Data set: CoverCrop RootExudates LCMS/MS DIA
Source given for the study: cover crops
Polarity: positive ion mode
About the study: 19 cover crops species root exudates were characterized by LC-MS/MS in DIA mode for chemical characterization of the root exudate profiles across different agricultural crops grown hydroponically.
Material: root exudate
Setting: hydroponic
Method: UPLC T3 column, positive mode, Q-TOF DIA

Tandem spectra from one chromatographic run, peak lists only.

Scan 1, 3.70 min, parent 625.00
m/z | relative abundance (%)
:--- | :---
507.3343 | 25.3
506.3315 | 99.1
484.3490 | 17.5
303.1420 | 19.6
290.1667 | 14.2
289.1627 | 100.0
177.0974 | 12.8
149.0238 | 26.1
114.0918 | 22.2
112.1124 | 71.8

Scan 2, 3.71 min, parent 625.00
m/z | relative abundance (%)
:--- | :---
507.3335 | 18.9
506.3309 | 70.1
484.3482 | 14.0
303.1418 | 20.2
290.1665 | 14.6
289.1625 | 100.0
177.0982 | 13.1
149.0235 | 31.7
114.0915 | 22.7
112.1124 | 95.2

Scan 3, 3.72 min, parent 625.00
m/z | relative abundance (%)
:--- | :---
506.3304 | 35.0
493.2994 | 15.2
477.2310 | 12.7
303.1413 | 13.6
290.1672 | 14.3
289.1627 | 100.0
177.0975 | 13.3
149.0240 | 26.7
114.0917 | 21.9
112.1124 | 98.6

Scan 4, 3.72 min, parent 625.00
m/z | relative abundance (%)
:--- | :---
506.3312 | 31.2
493.2982 | 15.8
477.2319 | 13.4
303.1422 | 12.2
290.1667 | 14.3
289.1627 | 100.0
177.0973 | 13.9
149.0238 | 17.6
114.0917 | 20.6
112.1124 | 90.8

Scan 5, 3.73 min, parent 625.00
m/z | relative abundance (%)
:--- | :---
507.3334 | 14.0
506.3311 | 53.3
493.2999 | 17.2
477.2315 | 13.4
429.1590 | 13.8
289.1626 | 100.0
177.0978 | 15.9
149.0236 | 13.5
114.0917 | 21.5
112.1123 | 88.8

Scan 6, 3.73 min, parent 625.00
m/z | relative abundance (%)
:--- | :---
507.3339 | 20.9
506.3316 | 81.5
493.3009 | 16.2
477.2321 | 18.3
429.1601 | 16.3
289.1632 | 87.0
180.1022 | 14.3
177.0976 | 17.4
114.0919 | 24.2
112.1126 | 100.0

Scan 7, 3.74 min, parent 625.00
m/z | relative abundance (%)
:--- | :---
507.3340 | 19.4
506.3316 | 75.4
477.2317 | 20.2
429.1598 | 15.6
289.1628 | 58.0
180.1023 | 13.5
177.0978 | 16.1
149.0240 | 13.3
114.0919 | 22.6
112.1125 | 100.0

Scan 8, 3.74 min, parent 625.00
m/z | relative abundance (%)
:--- | :---
506.3309 | 52.8
477.2307 | 23.1
429.1581 | 18.1
421.2783 | 15.1
289.1625 | 47.6
180.1023 | 13.5
177.0976 | 17.2
149.0242 | 14.3
114.0920 | 22.6
112.1123 | 100.0

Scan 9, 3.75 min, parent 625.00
m/z | relative abundance (%)
:--- | :---
506.3306 | 26.3
477.2311 | 27.1
429.1588 | 26.0
421.2787 | 19.4
319.1730 | 16.0
289.1630 | 43.4
210.1496 | 13.9
177.0980 | 16.2
114.0919 | 21.3
112.1124 | 100.0

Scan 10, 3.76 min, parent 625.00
m/z | relative abundance (%)
:--- | :---
477.2317 | 29.9
429.1587 | 45.4
421.2777 | 17.5
363.1994 | 19.6
319.1736 | 23.4
289.1630 | 45.1
210.1497 | 13.6
177.0977 | 16.3
114.0922 | 22.8
112.1125 | 100.0

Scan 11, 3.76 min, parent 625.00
m/z | relative abundance (%)
:--- | :---
477.2313 | 24.0
429.1581 | 52.7
363.1995 | 23.0
362.2412 | 17.9
319.1731 | 24.6
313.0716 | 18.3
289.1627 | 48.9
177.0983 | 18.8
114.0916 | 22.2
112.1124 | 100.0

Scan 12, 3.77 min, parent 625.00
m/z | relative abundance (%)
:--- | :---
477.2313 | 18.0
451.2158 | 19.1
429.1588 | 47.1
363.1992 | 26.7
362.2410 | 41.6
319.1732 | 19.2
289.1627 | 51.9
177.0977 | 20.9
114.0919 | 22.8
112.1124 | 100.0

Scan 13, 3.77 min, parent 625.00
m/z | relative abundance (%)
:--- | :---
451.2147 | 23.3
429.1584 | 28.5
363.2448 | 14.8
363.1982 | 27.8
362.2411 | 74.0
340.2588 | 25.2
289.1623 | 39.7
177.0972 | 21.4
114.0916 | 21.9
112.1122 | 100.0

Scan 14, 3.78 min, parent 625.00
m/z | relative abundance (%)
:--- | :---
451.2157 | 29.3
437.2350 | 17.5
363.1985 | 25.3
362.2418 | 91.8
340.2592 | 30.3
322.2490 | 17.7
289.1624 | 20.3
177.0980 | 24.7
114.0920 | 22.4
112.1125 | 100.0

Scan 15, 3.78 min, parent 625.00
m/z | relative abundance (%)
:--- | :---
493.2990 | 18.5
451.2158 | 35.3
437.2357 | 38.2
363.1992 | 25.0
362.2413 | 92.3
340.2595 | 33.2
322.2479 | 20.7
177.0981 | 27.1
114.0916 | 20.3
112.1126 | 100.0

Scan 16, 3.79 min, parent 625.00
m/z | relative abundance (%)
:--- | :---
493.2993 | 25.6
451.2155 | 44.6
437.2358 | 91.0
363.1985 | 23.7
362.2415 | 99.9
340.2595 | 34.5
322.2481 | 21.8
177.0983 | 32.6
114.0918 | 22.1
112.1125 | 100.0

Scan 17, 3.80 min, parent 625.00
m/z | relative abundance (%)
:--- | :---
493.2993 | 14.4
451.2150 | 26.2
438.2397 | 19.8
437.2355 | 100.0
362.2415 | 65.0
340.2592 | 22.3
322.2481 | 14.7
177.0988 | 20.7
114.0917 | 13.9
112.1125 | 57.7

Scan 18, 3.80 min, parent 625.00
m/z | relative abundance (%)
:--- | :---
451.2157 | 14.8
438.2399 | 20.2
437.2361 | 100.0
363.2446 | 9.9
362.2418 | 51.8
340.2599 | 18.4
322.2487 | 11.4
177.0988 | 13.7
114.0918 | 9.5
112.1124 | 33.7

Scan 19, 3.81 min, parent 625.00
m/z | relative abundance (%)
:--- | :---
453.2110 | 8.4
451.2158 | 10.2
438.2396 | 19.1
437.2360 | 100.0
363.2438 | 8.6
362.2416 | 48.4
340.2597 | 17.7
322.2495 | 11.8
177.0994 | 10.8
112.1124 | 22.6

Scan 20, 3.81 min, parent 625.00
m/z | relative abundance (%)
:--- | :---
453.2108 | 8.2
451.2163 | 7.8
438.2401 | 19.0
437.2365 | 100.0
363.2445 | 8.1
362.2420 | 40.1
340.2602 | 15.1
322.2493 | 9.9
177.1004 | 9.5
112.1126 | 17.6

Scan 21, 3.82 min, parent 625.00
m/z | relative abundance (%)
:--- | :---
453.2104 | 8.3
451.2158 | 6.5
438.2397 | 19.4
437.2359 | 100.0
363.2439 | 5.4
362.2417 | 27.0
340.2598 | 10.0
322.2487 | 6.7
177.0998 | 9.7
112.1126 | 14.6

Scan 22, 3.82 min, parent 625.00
m/z | relative abundance (%)
:--- | :---
453.2097 | 8.7
451.2154 | 6.0
438.2392 | 19.5
437.2357 | 100.0
362.2410 | 16.7
340.2589 | 6.2
177.0993 | 13.4
175.1183 | 5.4
160.0721 | 4.9
112.1124 | 13.5

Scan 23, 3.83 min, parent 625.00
m/z | relative abundance (%)
:--- | :---
453.2100 | 8.7
451.2150 | 5.7
439.1575 | 5.2
438.2392 | 19.6
437.2354 | 100.0
362.2410 | 8.3
177.0987 | 15.3
175.1188 | 8.9
160.0723 | 6.1
112.1122 | 13.6

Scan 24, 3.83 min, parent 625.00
m/z | relative abundance (%)
:--- | :---
453.2095 | 8.9
451.2149 | 5.7
439.1575 | 6.8
438.2392 | 18.8
437.2357 | 100.0
177.0990 | 14.1
175.1187 | 10.2
160.0721 | 5.1
114.0919 | 3.9
112.1123 | 13.4

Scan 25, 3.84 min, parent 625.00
m/z | relative abundance (%)
:--- | :---
453.2098 | 8.8
451.2150 | 5.1
439.1574 | 5.1
438.2393 | 19.6
437.4471 | 3.9
437.2357 | 100.0
209.1079 | 3.8
177.0994 | 8.4
175.1188 | 7.1
112.1123 | 11.4

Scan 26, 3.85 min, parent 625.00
m/z | relative abundance (%)
:--- | :---
453.2094 | 12.0
451.2149 | 6.4
439.1577 | 3.4
438.2399 | 17.6
437.2354 | 100.0
177.1010 | 5.8
175.1186 | 4.1
133.0856 | 4.8
112.1123 | 10.2
89.0601 | 3.0

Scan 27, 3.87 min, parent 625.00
m/z | relative abundance (%)
:--- | :---
453.2099 | 9.1
451.2150 | 8.0
443.1734 | 6.5
438.2388 | 18.8
437.2352 | 100.0
259.1521 | 7.2
177.1001 | 5.4
114.0915 | 6.3
112.1122 | 19.5
97.0760 | 9.1

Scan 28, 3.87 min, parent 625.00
m/z | relative abundance (%)
:--- | :---
584.4385 | 10.3
507.3149 | 12.5
443.1738 | 17.8
438.2386 | 19.5
437.2353 | 100.0
259.1522 | 19.8
177.0996 | 11.3
114.0916 | 18.6
112.1124 | 51.6
97.0761 | 30.9

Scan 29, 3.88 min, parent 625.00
m/z | relative abundance (%)
:--- | :---
584.4379 | 21.1
507.3147 | 28.1
443.1733 | 23.5
437.2339 | 65.8
259.1520 | 40.8
192.1024 | 21.3
177.0984 | 20.1
114.0915 | 38.1
112.1121 | 100.0
97.0761 | 52.9

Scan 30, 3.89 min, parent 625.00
m/z | relative abundance (%)
:--- | :---
584.4372 | 20.5
507.3145 | 30.0
437.2340 | 18.9
344.3055 | 17.8
259.1517 | 40.5
192.1015 | 29.6
177.0979 | 19.0
114.0915 | 38.3
112.1122 | 100.0
97.0757 | 32.5

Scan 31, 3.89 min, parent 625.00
m/z | relative abundance (%)
:--- | :---
584.4385 | 24.0
507.3147 | 33.8
459.1686 | 18.7
344.3054 | 24.1
259.1519 | 50.7
192.1021 | 43.7
163.1232 | 22.1
130.0648 | 19.8
114.0919 | 39.9
112.1123 | 100.0

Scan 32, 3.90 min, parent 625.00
m/z | relative abundance (%)
:--- | :---
584.4380 | 25.4
507.3142 | 38.7
459.1693 | 21.5
344.3065 | 27.4
259.1523 | 48.6
192.1024 | 49.2
163.1231 | 26.7
130.0650 | 23.5
114.0918 | 40.1
112.1124 | 100.0

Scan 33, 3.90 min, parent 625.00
m/z | relative abundance (%)
:--- | :---
584.4385 | 28.3
507.3146 | 52.6
344.3060 | 28.1
259.1519 | 45.7
192.1021 | 59.1
163.1227 | 25.0
150.0918 | 24.7
130.0650 | 23.2
114.0916 | 41.3
112.1123 | 100.0

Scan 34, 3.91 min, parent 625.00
m/z | relative abundance (%)
:--- | :---
584.4381 | 28.0
521.2567 | 23.4
507.3152 | 80.1
344.3067 | 27.3
333.1883 | 30.0
259.1522 | 50.9
192.1022 | 71.0
150.0919 | 26.7
114.0917 | 43.4
112.1123 | 100.0

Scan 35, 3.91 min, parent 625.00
m/z | relative abundance (%)
:--- | :---
584.4379 | 29.0
521.2578 | 26.9
508.3181 | 27.0
507.3150 | 98.7
333.1885 | 48.7
259.1519 | 53.4
192.1022 | 79.6
150.0915 | 29.2
114.0916 | 47.4
112.1121 | 100.0

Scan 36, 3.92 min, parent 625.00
m/z | relative abundance (%)
:--- | :---
619.4150 | 25.1
584.4374 | 30.0
521.2570 | 27.2
507.3154 | 89.1
333.1885 | 63.5
259.1516 | 52.1
192.1024 | 73.2
150.0917 | 28.3
114.0916 | 52.0
112.1125 | 100.0

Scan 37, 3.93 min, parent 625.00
m/z | relative abundance (%)
:--- | :---
619.4156 | 31.0
584.4379 | 37.6
521.2573 | 26.3
507.3152 | 72.9
459.1694 | 30.6
333.1886 | 78.6
259.1522 | 49.8
192.1024 | 55.5
114.0917 | 56.8
112.1123 | 100.0

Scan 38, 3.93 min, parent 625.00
m/z | relative abundance (%)
:--- | :---
619.4152 | 42.3
584.4380 | 39.3
507.3155 | 58.4
459.1692 | 49.8
333.1886 | 83.3
259.1520 | 42.8
228.1599 | 30.0
192.1023 | 35.9
114.0917 | 64.1
112.1123 | 100.0

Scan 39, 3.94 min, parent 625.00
m/z | relative abundance (%)
:--- | :---
619.4156 | 53.5
584.4384 | 33.3
521.2576 | 35.9
507.3153 | 59.1
459.1691 | 58.5
333.1888 | 97.3
259.1523 | 40.2
228.1603 | 30.2
114.0916 | 63.4
112.1125 | 100.0

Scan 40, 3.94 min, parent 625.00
m/z | relative abundance (%)
:--- | :---
619.4150 | 47.1
521.2571 | 38.0
507.3147 | 56.2
459.1690 | 40.5
395.2156 | 20.4
333.1890 | 100.0
259.1520 | 32.0
228.1604 | 21.2
114.0917 | 52.2
112.1123 | 84.2

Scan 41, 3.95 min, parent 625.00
m/z | relative abundance (%)
:--- | :---
619.4153 | 33.2
521.2570 | 33.7
507.3155 | 54.8
459.1696 | 18.3
347.1684 | 18.1
333.1888 | 100.0
285.0763 | 21.7
259.1523 | 21.6
114.0918 | 36.9
112.1124 | 67.0

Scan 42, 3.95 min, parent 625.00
m/z | relative abundance (%)
:--- | :---
619.4144 | 29.8
521.2564 | 28.3
507.3148 | 57.9
347.1679 | 16.2
334.1917 | 16.7
333.1885 | 100.0
320.2210 | 17.4
285.0762 | 26.6
114.0920 | 31.4
112.1123 | 57.5

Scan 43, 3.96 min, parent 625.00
m/z | relative abundance (%)
:--- | :---
619.4149 | 33.7
521.2567 | 19.2
508.3181 | 18.1
507.3150 | 70.7
334.1921 | 16.4
333.1882 | 100.0
320.2207 | 17.5
285.0762 | 24.0
114.0918 | 31.7
112.1124 | 55.7

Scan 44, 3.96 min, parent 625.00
m/z | relative abundance (%)
:--- | :---
619.4150 | 35.0
508.3175 | 20.7
507.3148 | 78.6
485.3345 | 18.5
347.1683 | 16.7
334.1920 | 16.0
333.1887 | 100.0
285.0760 | 16.3
114.0916 | 36.1
112.1124 | 57.0

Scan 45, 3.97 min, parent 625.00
m/z | relative abundance (%)
:--- | :---
619.4149 | 32.0
508.3177 | 23.7
507.3149 | 89.3
485.3343 | 21.8
347.1678 | 19.7
334.1922 | 16.0
333.1885 | 100.0
259.1514 | 15.7
114.0916 | 42.0
112.1122 | 61.0

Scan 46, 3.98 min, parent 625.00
m/z | relative abundance (%)
:--- | :---
619.4151 | 27.6
508.3184 | 23.2
507.3151 | 90.5
485.3343 | 21.2
347.1680 | 23.4
334.1922 | 16.9
333.1887 | 100.0
259.1519 | 16.5
114.0915 | 43.8
112.1124 | 61.4

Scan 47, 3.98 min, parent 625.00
m/z | relative abundance (%)
:--- | :---
619.4146 | 21.9
508.3180 | 19.1
507.3154 | 77.2
495.2414 | 17.9
485.3336 | 17.0
481.2620 | 20.6
347.1681 | 26.5
333.1885 | 100.0
114.0917 | 37.0
112.1124 | 61.4

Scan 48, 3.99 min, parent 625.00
m/z | relative abundance (%)
:--- | :---
619.4149 | 22.0
508.3176 | 17.8
507.3152 | 66.9
495.2407 | 24.2
481.2618 | 52.1
347.1680 | 24.1
333.1886 | 100.0
259.1520 | 16.8
114.0916 | 29.4
112.1125 | 61.2

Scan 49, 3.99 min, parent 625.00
m/z | relative abundance (%)
:--- | :---
619.4153 | 21.4
508.3185 | 16.7
507.3155 | 64.6
495.2422 | 25.0
482.2663 | 22.1
481.2621 | 100.0
347.1680 | 15.8
333.1888 | 77.0
114.0916 | 23.7
112.1124 | 53.6

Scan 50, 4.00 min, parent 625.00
m/z | relative abundance (%)
:--- | :---
619.4147 | 16.4
508.3178 | 13.2
507.3151 | 51.8
497.2358 | 12.0
495.2415 | 13.9
482.2651 | 21.0
481.2617 | 100.0
333.1887 | 34.1
114.0917 | 14.6
112.1124 | 30.7

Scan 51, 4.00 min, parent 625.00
m/z | relative abundance (%)
:--- | :---
619.4152 | 14.8
508.3177 | 11.6
507.3151 | 45.8
497.2355 | 11.4
485.3338 | 8.9
482.2654 | 20.8
481.2618 | 100.0
333.1883 | 16.1
114.0917 | 10.2
112.1124 | 20.8

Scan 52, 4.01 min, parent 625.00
m/z | relative abundance (%)
:--- | :---
619.4152 | 12.7
508.3185 | 10.0
507.3150 | 38.6
497.2351 | 10.8
485.3333 | 7.3
482.2656 | 20.8
481.2619 | 100.0
333.1888 | 9.0
114.0917 | 8.7
112.1124 | 17.5

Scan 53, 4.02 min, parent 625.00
m/z | relative abundance (%)
:--- | :---
619.4149 | 12.0
508.3175 | 7.2
507.3151 | 28.8
497.2351 | 10.6
495.2409 | 6.5
482.2652 | 20.1
481.2616 | 100.0
333.1880 | 6.9
114.0917 | 7.6
112.1124 | 16.0

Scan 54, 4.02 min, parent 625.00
m/z | relative abundance (%)
:--- | :---
619.4146 | 11.5
508.3175 | 5.7
507.3148 | 21.9
497.2353 | 11.0
495.2415 | 6.1
482.2653 | 20.8
481.2616 | 100.0
333.1889 | 7.4
114.0918 | 6.8
112.1124 | 15.6

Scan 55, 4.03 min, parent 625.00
m/z | relative abundance (%)
:--- | :---
619.4146 | 10.8
508.3173 | 4.7
507.3143 | 18.6
497.2348 | 10.8
495.2407 | 5.4
482.2652 | 20.7
481.2612 | 100.0
333.1883 | 7.6
114.0916 | 6.6
112.1121 | 14.9

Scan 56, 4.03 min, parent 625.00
m/z | relative abundance (%)
:--- | :---
619.4144 | 8.4
507.3148 | 13.8
497.2353 | 11.1
495.2408 | 4.4
482.2650 | 20.9
481.2616 | 100.0
473.1848 | 4.6
333.1887 | 6.2
114.0917 | 5.5
112.1122 | 12.6

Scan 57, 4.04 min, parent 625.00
m/z | relative abundance (%)
:--- | :---
619.4155 | 7.5
507.3154 | 9.6
497.2356 | 15.0
495.2416 | 4.3
482.2662 | 19.5
481.2618 | 100.0
333.1890 | 3.7
133.0862 | 5.3
114.0914 | 4.9
112.1123 | 11.2

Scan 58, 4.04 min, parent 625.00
m/z | relative abundance (%)
:--- | :---
619.4154 | 4.6
507.3150 | 5.7
497.2357 | 12.7
495.2408 | 4.5
483.2679 | 3.6
482.2653 | 19.5
481.2619 | 100.0
133.0862 | 4.6
114.0919 | 3.5
112.1122 | 7.3

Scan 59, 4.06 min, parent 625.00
m/z | relative abundance (%)
:--- | :---
619.4146 | 10.8
508.3180 | 8.6
507.3153 | 33.6
497.2357 | 11.8
495.2412 | 11.4
485.3337 | 6.3
482.2651 | 20.4
481.2619 | 100.0
114.0916 | 10.4
112.1124 | 23.9

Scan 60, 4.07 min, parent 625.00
m/z | relative abundance (%)
:--- | :---
619.4149 | 28.4
508.3188 | 20.3
507.3152 | 79.2
495.2417 | 15.3
485.3345 | 14.4
482.2650 | 20.9
481.2616 | 100.0
336.2260 | 16.6
114.0917 | 31.0
112.1124 | 63.4

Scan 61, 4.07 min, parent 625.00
m/z | relative abundance (%)
:--- | :---
619.4146 | 39.4
508.3177 | 21.1
507.3149 | 82.9
489.1802 | 18.8
485.3343 | 16.7
481.2599 | 50.2
336.2253 | 37.2
120.0809 | 16.1
114.0916 | 54.0
112.1123 | 100.0

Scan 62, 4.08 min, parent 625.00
m/z | relative abundance (%)
:--- | :---
619.4139 | 34.7
565.2834 | 14.5
507.3147 | 41.4
489.1800 | 17.3
481.2569 | 16.5
336.2258 | 57.5
188.1435 | 19.1
120.0806 | 15.0
114.0917 | 59.9
112.1123 | 100.0

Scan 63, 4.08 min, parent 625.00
m/z | relative abundance (%)
:--- | :---
619.4153 | 29.6
565.2842 | 18.8
507.3148 | 17.7
489.1794 | 17.7
454.2436 | 18.2
336.2262 | 59.5
177.0979 | 14.2
120.0810 | 15.6
114.0917 | 57.5
112.1124 | 100.0

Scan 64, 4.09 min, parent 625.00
m/z | relative abundance (%)
:--- | :---
619.4144 | 26.0
565.2827 | 21.9
534.3621 | 14.0
489.1798 | 25.1
454.2433 | 15.9
336.2260 | 41.8
177.0979 | 12.6
120.0811 | 14.8
114.0916 | 46.4
112.1123 | 100.0

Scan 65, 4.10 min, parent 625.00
m/z | relative abundance (%)
:--- | :---
619.4150 | 25.2
606.3835 | 13.8
565.2841 | 28.0
534.3619 | 17.3
489.1800 | 44.0
454.2444 | 13.2
336.2261 | 27.2
120.0811 | 15.4
114.0917 | 35.5
112.1125 | 100.0

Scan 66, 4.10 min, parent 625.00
m/z | relative abundance (%)
:--- | :---
619.4150 | 31.5
606.3828 | 21.0
565.2841 | 32.7
534.3614 | 15.6
489.1800 | 61.9
336.2256 | 13.3
177.0983 | 14.2
120.0809 | 16.3
114.0917 | 30.6
112.1125 | 100.0

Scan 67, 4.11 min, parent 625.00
m/z | relative abundance (%)
:--- | :---
620.4174 | 17.1
619.4151 | 53.4
606.3838 | 23.2
565.2834 | 32.6
489.1794 | 53.7
303.1772 | 17.6
241.1232 | 19.4
120.0808 | 18.5
114.0914 | 27.5
112.1122 | 100.0

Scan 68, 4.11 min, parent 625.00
m/z | relative abundance (%)
:--- | :---
620.4182 | 21.9
619.4149 | 67.9
565.2834 | 36.6
489.1795 | 29.2
475.3251 | 21.6
303.1787 | 31.8
241.1230 | 26.6
120.0810 | 20.7
114.0922 | 27.5
112.1124 | 100.0

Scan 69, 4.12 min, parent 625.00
m/z | relative abundance (%)
:--- | :---
620.4173 | 20.1
619.4148 | 60.4
597.4334 | 19.3
565.2832 | 45.0
475.3253 | 32.3
303.1782 | 50.5
241.1232 | 32.2
120.0808 | 21.9
114.0918 | 27.3
112.1125 | 100.0

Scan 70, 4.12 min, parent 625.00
m/z | relative abundance (%)
:--- | :---
619.4150 | 40.6
606.3835 | 18.6
566.2880 | 16.3
565.2831 | 59.7
475.3255 | 40.9
303.1782 | 79.1
241.1230 | 42.7
120.0810 | 23.3
114.0915 | 30.0
112.1124 | 100.0

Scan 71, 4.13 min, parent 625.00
m/z | relative abundance (%)
:--- | :---
619.4149 | 19.4
606.3838 | 18.5
565.2834 | 58.7
475.3250 | 44.6
303.1783 | 100.0
241.1234 | 58.3
147.0807 | 19.3
120.0809 | 20.2
114.0915 | 26.5
112.1124 | 91.1

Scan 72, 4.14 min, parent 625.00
m/z | relative abundance (%)
:--- | :---
606.3833 | 16.3
565.2832 | 36.2
475.3255 | 43.6
453.3430 | 19.1
303.1780 | 100.0
241.1229 | 61.4
165.0694 | 17.9
147.0805 | 20.6
114.0918 | 21.3
112.1125 | 68.0

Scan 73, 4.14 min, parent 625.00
m/z | relative abundance (%)
:--- | :---
565.2836 | 18.7
524.2831 | 15.7
475.3249 | 48.3
453.3434 | 20.8
304.1818 | 14.3
303.1781 | 100.0
241.1228 | 50.7
147.0804 | 16.1
114.0916 | 17.0
112.1124 | 56.0

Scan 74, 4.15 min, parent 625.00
m/z | relative abundance (%)
:--- | :---
524.2822 | 16.0
476.3280 | 12.6
475.3254 | 48.7
453.3428 | 18.2
377.2141 | 13.2
304.1816 | 15.2
303.1780 | 100.0
241.1229 | 33.4
114.0918 | 14.3
112.1123 | 47.7

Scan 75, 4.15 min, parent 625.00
m/z | relative abundance (%)
:--- | :---
524.2822 | 16.9
503.1949 | 14.1
475.3255 | 39.5
453.3432 | 11.2
377.2152 | 17.1
304.1820 | 14.4
303.1782 | 100.0
241.1232 | 18.6
114.0916 | 12.4
112.1124 | 45.5

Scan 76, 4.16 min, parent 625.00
m/z | relative abundance (%)
:--- | :---
606.3839 | 9.9
525.2877 | 12.6
524.2822 | 19.0
503.1955 | 16.9
475.3251 | 30.2
377.2150 | 22.0
304.1822 | 15.0
303.1782 | 100.0
114.0917 | 13.1
112.1122 | 50.7

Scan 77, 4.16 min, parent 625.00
m/z | relative abundance (%)
:--- | :---
539.2678 | 14.3
525.2877 | 31.2
524.2838 | 21.3
503.1952 | 15.9
475.3249 | 15.4
377.2143 | 25.7
304.1819 | 14.0
303.1779 | 100.0
114.0916 | 14.4
112.1123 | 53.3

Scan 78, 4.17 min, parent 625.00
m/z | relative abundance (%)
:--- | :---
539.2677 | 19.7
526.2917 | 16.2
525.2880 | 72.0
524.2850 | 27.4
377.2148 | 29.1
317.1576 | 13.0
304.1822 | 14.8
303.1783 | 100.0
114.0917 | 13.0
112.1124 | 49.4

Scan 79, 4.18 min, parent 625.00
m/z | relative abundance (%)
:--- | :---
541.2635 | 12.3
539.2674 | 15.2
526.2917 | 22.2
525.2886 | 100.0
524.2852 | 26.7
377.2150 | 29.2
304.1826 | 12.1
303.1782 | 84.0
114.0919 | 10.1
112.1123 | 34.3

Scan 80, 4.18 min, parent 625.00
m/z | relative abundance (%)
:--- | :---
541.2622 | 12.3
539.2677 | 9.5
526.2920 | 22.9
525.2883 | 100.0
524.2858 | 18.4
377.2148 | 21.7
304.1823 | 7.6
303.1785 | 54.6
114.0916 | 6.9
112.1124 | 22.3

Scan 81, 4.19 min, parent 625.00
m/z | relative abundance (%)
:--- | :---
541.2623 | 12.9
539.2679 | 7.0
526.2922 | 22.5
525.2883 | 100.0
524.2857 | 11.1
503.1952 | 7.0
377.2150 | 18.0
304.1819 | 6.1
303.1782 | 41.0
112.1126 | 17.6

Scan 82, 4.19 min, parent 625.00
m/z | relative abundance (%)
:--- | :---
541.2624 | 13.3
539.2674 | 6.6
526.2918 | 22.6
525.2880 | 100.0
524.2849 | 5.7
503.1952 | 7.8
377.2146 | 16.1
304.1820 | 5.6
303.1781 | 39.1
112.1124 | 16.1

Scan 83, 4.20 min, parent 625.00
m/z | relative abundance (%)
:--- | :---
541.2623 | 13.9
539.2675 | 6.6
526.2916 | 22.0
525.2882 | 100.0
503.1956 | 6.4
377.2148 | 16.6
304.1820 | 6.3
303.1782 | 41.6
114.0916 | 5.1
112.1123 | 16.4

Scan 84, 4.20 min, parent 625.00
m/z | relative abundance (%)
:--- | :---
541.2618 | 13.6
539.2671 | 5.5
527.2935 | 4.8
526.2916 | 22.6
525.2880 | 100.0
377.2146 | 16.4
317.1574 | 4.8
304.1816 | 5.7
303.1780 | 39.8
112.1124 | 16.1

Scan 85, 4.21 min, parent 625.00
m/z | relative abundance (%)
:--- | :---
541.2623 | 13.5
539.2675 | 4.2
527.2938 | 4.6
526.2920 | 23.4
525.2886 | 100.0
377.2149 | 13.3
304.1823 | 4.3
303.1781 | 30.1
133.0861 | 4.5
112.1124 | 13.3

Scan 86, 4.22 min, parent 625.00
m/z | relative abundance (%)
:--- | :---
541.2621 | 17.6
539.2675 | 4.0
526.2918 | 21.5
525.2884 | 100.0
503.3060 | 4.6
377.2149 | 11.4
303.1782 | 22.4
135.0808 | 5.2
133.0862 | 6.1
112.1125 | 11.8

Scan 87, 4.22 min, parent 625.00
m/z | relative abundance (%)
:--- | :---
541.2621 | 13.7
539.2675 | 4.0
527.2935 | 3.6
526.2921 | 21.8
525.2878 | 100.0
377.2146 | 7.0
303.1783 | 11.9
135.0807 | 6.2
133.0861 | 4.8
112.1123 | 7.5

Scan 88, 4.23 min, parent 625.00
m/z | relative abundance (%)
:--- | :---
541.2628 | 10.2
539.2676 | 5.3
527.2943 | 3.8
526.2914 | 21.0
525.2881 | 100.0
377.2149 | 5.8
303.1783 | 9.0
135.0809 | 7.7
133.0861 | 3.5
112.1125 | 7.0

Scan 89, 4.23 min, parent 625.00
m/z | relative abundance (%)
:--- | :---
620.3992 | 6.7
541.2618 | 13.4
539.2673 | 11.0
526.2914 | 22.2
525.2878 | 100.0
475.3249 | 9.6
377.2142 | 11.2
303.1778 | 21.4
135.0806 | 19.1
112.1122 | 15.3

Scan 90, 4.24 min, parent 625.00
m/z | relative abundance (%)
:--- | :---
620.3981 | 14.1
541.2625 | 13.9
539.2672 | 15.2
526.2910 | 22.0
525.2877 | 100.0
475.3252 | 30.3
377.2144 | 19.2
303.1778 | 47.9
135.0807 | 41.5
112.1123 | 31.9

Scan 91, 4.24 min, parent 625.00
m/z | relative abundance (%)
:--- | :---
620.3984 | 22.6
525.2874 | 67.1
476.3281 | 21.6
475.3253 | 81.3
377.2146 | 29.6
303.1776 | 86.4
135.0807 | 100.0
114.0914 | 19.3
112.1122 | 60.6
107.0497 | 18.9

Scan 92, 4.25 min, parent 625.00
m/z | relative abundance (%)
:--- | :---
620.3983 | 18.6
525.2852 | 18.0
476.3281 | 26.5
475.3250 | 100.0
453.3431 | 20.8
377.2147 | 23.9
303.1781 | 58.8
135.0806 | 94.1
112.1124 | 50.1
107.0495 | 16.7

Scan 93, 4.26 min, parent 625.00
m/z | relative abundance (%)
:--- | :---
620.3986 | 13.8
609.3092 | 10.8
519.1900 | 15.1
476.3285 | 25.3
475.3255 | 100.0
453.3437 | 17.3
377.2147 | 16.9
303.1783 | 27.1
135.0806 | 49.4
112.1124 | 31.2

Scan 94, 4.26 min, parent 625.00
m/z | relative abundance (%)
:--- | :---
620.3984 | 15.0
609.3085 | 9.6
519.1899 | 15.2
476.3283 | 24.9
475.3252 | 100.0
453.3435 | 15.6
377.2145 | 12.7
303.1780 | 15.4
135.0806 | 25.7
112.1122 | 26.0

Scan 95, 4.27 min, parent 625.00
m/z | relative abundance (%)
:--- | :---
620.3991 | 21.7
609.3091 | 11.0
519.1904 | 11.8
476.3286 | 25.6
475.3255 | 100.0
453.3434 | 14.1
377.2147 | 10.3
303.1783 | 11.7
135.0809 | 13.6
112.1124 | 24.9

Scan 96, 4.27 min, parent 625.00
m/z | relative abundance (%)
:--- | :---
621.4022 | 11.0
620.3989 | 34.2
609.3087 | 14.2
476.3285 | 24.9
475.3250 | 100.0
453.3430 | 12.9
365.1205 | 14.1
303.1780 | 10.7
114.0914 | 10.4
112.1122 | 29.4

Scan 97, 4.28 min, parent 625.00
m/z | relative abundance (%)
:--- | :---
621.4021 | 14.8
620.3993 | 45.7
609.3097 | 19.8
598.4186 | 12.7
476.3286 | 25.7
475.3254 | 100.0
453.3438 | 13.4
365.1207 | 28.9
114.0919 | 12.5
112.1124 | 33.7

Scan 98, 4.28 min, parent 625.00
m/z | relative abundance (%)
:--- | :---
621.4028 | 18.8
620.3994 | 54.4
609.3094 | 28.3
598.4199 | 15.2
476.3291 | 26.7
475.3255 | 100.0
365.1210 | 49.9
337.2481 | 17.2
114.0918 | 14.4
112.1123 | 37.7

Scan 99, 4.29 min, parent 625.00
m/z | relative abundance (%)
:--- | :---
621.4019 | 23.7
620.3990 | 70.3
609.3088 | 41.9
598.4194 | 19.3
476.3281 | 25.5
475.3251 | 100.0
365.1208 | 81.3
337.2482 | 21.0
114.0917 | 17.2
112.1123 | 44.7

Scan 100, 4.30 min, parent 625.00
m/z | relative abundance (%)
:--- | :---
621.4017 | 24.6
620.3989 | 76.4
609.3087 | 41.3
598.4194 | 21.7
508.2992 | 28.8
476.3284 | 19.9
475.3251 | 78.5
365.1208 | 100.0
337.2480 | 21.4
112.1124 | 49.9

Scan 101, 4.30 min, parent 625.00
m/z | relative abundance (%)
:--- | :---
621.4025 | 28.9
620.3989 | 89.6
609.3090 | 30.5
598.4185 | 26.8
508.2987 | 39.1
475.3252 | 60.4
365.1206 | 100.0
337.2482 | 23.5
133.0611 | 26.4
112.1121 | 51.1

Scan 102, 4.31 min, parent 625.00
m/z | relative abundance (%)
:--- | :---
621.4022 | 31.0
620.3989 | 100.0
598.4181 | 30.8
533.2048 | 19.9
508.2990 | 33.5
475.3251 | 49.0
365.1206 | 81.6
337.2481 | 33.5
133.0610 | 36.2
112.1123 | 49.4

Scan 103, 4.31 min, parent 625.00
m/z | relative abundance (%)
:--- | :---
621.4026 | 33.1
620.3992 | 100.0
598.4185 | 35.6
508.2992 | 25.7
475.3253 | 53.5
365.1209 | 81.9
337.2484 | 46.5
241.1228 | 21.9
133.0613 | 45.2
112.1124 | 56.0

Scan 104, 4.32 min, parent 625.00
m/z | relative abundance (%)
:--- | :---
621.4023 | 30.0
620.3990 | 90.3
598.4174 | 39.1
475.3251 | 74.0
365.1207 | 100.0
337.2480 | 49.5
241.1230 | 23.0
133.0610 | 37.3
114.0918 | 24.0
112.1123 | 63.4

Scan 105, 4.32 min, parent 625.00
m/z | relative abundance (%)
:--- | :---
621.4027 | 16.9
620.3988 | 51.0
598.4178 | 22.9
475.3254 | 57.7
366.1244 | 16.3
365.1206 | 100.0
337.2477 | 22.6
133.0613 | 16.9
114.0917 | 16.5
112.1123 | 47.4

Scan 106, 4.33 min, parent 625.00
m/z | relative abundance (%)
:--- | :---
621.4021 | 12.2
620.3992 | 38.6
598.4182 | 18.2
569.3135 | 16.0
475.3252 | 39.3
366.1242 | 16.5
365.1205 | 100.0
216.1752 | 11.8
114.0917 | 13.4
112.1123 | 35.7

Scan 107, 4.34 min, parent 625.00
m/z | relative abundance (%)
:--- | :---
621.4023 | 13.7
620.3995 | 43.0
598.4187 | 19.4
569.3146 | 41.5
475.3257 | 25.3
366.1254 | 16.4
365.1210 | 100.0
216.1750 | 16.1
114.0918 | 13.4
112.1124 | 34.5

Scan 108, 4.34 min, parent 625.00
m/z | relative abundance (%)
:--- | :---
621.4012 | 17.7
620.3989 | 57.2
598.4178 | 23.8
570.3157 | 28.3
569.3138 | 100.0
508.2989 | 20.5
365.1204 | 85.6
304.1902 | 18.9
216.1748 | 26.4
112.1122 | 40.7

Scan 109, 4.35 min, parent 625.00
m/z | relative abundance (%)
:--- | :---
620.3989 | 36.7
598.4185 | 12.5
585.2881 | 16.9
570.3160 | 26.6
569.3141 | 100.0
508.2991 | 18.2
365.1205 | 27.0
304.1911 | 16.3
216.1749 | 21.8
112.1123 | 25.9

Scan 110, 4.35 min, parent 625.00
m/z | relative abundance (%)
:--- | :---
621.4021 | 9.7
620.3989 | 29.1
598.4185 | 9.0
585.2885 | 16.4
570.3167 | 25.5
569.3141 | 100.0
508.2991 | 16.1
304.1910 | 12.8
216.1751 | 16.6
112.1125 | 20.4

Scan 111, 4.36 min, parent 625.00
m/z | relative abundance (%)
:--- | :---
621.4020 | 9.2
620.3993 | 28.6
585.2883 | 16.6
570.3170 | 24.8
569.3141 | 100.0
508.2990 | 13.8
347.2040 | 11.6
304.1912 | 8.2
216.1752 | 11.6
112.1126 | 19.5

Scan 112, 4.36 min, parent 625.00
m/z | relative abundance (%)
:--- | :---
621.4020 | 10.1
620.3989 | 31.8
598.4174 | 7.2
585.2883 | 16.8
570.3174 | 26.2
569.3141 | 100.0
508.2994 | 11.8
347.2041 | 16.5
301.0709 | 7.0
112.1123 | 18.4

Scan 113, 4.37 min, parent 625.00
m/z | relative abundance (%)
:--- | :---
621.4023 | 8.7
620.3991 | 26.8
585.2885 | 16.6
571.3195 | 6.0
570.3176 | 25.7
569.3144 | 100.0
508.2994 | 10.1
347.2043 | 17.9
301.0709 | 7.6
112.1123 | 13.2

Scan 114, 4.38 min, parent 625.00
m/z | relative abundance (%)
:--- | :---
621.4020 | 5.7
620.3990 | 17.7
586.2916 | 5.0
585.2883 | 20.1
570.3171 | 22.3
569.3145 | 100.0
508.2994 | 10.3
347.2041 | 17.5
301.0711 | 9.9
112.1123 | 9.5

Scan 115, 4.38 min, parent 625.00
m/z | relative abundance (%)
:--- | :---
620.3989 | 8.9
586.2916 | 4.2
585.2878 | 16.2
571.3191 | 4.7
570.3171 | 24.3
569.3141 | 100.0
508.2995 | 6.5
347.2039 | 11.4
301.0710 | 9.4
112.1123 | 5.6

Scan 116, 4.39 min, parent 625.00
m/z | relative abundance (%)
:--- | :---
620.3986 | 7.6
585.2880 | 11.9
583.2927 | 4.0
571.3210 | 4.8
570.3177 | 24.7
569.3146 | 100.0
508.2990 | 3.9
347.2039 | 9.8
301.0710 | 8.0
112.1123 | 5.1

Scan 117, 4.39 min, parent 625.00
m/z | relative abundance (%)
:--- | :---
620.3992 | 19.9
585.2885 | 16.8
583.2940 | 10.1
570.3168 | 24.9
569.3140 | 100.0
421.2404 | 7.4
347.2040 | 23.5
301.0710 | 13.9
184.1334 | 8.1
112.1123 | 12.6

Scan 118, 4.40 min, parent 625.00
m/z | relative abundance (%)
:--- | :---
620.3986 | 38.9
585.2886 | 17.7
583.2929 | 15.7
570.3165 | 25.9
569.3137 | 100.0
421.2407 | 17.1
347.2039 | 55.3
301.0707 | 20.8
184.1334 | 29.1
112.1122 | 29.1
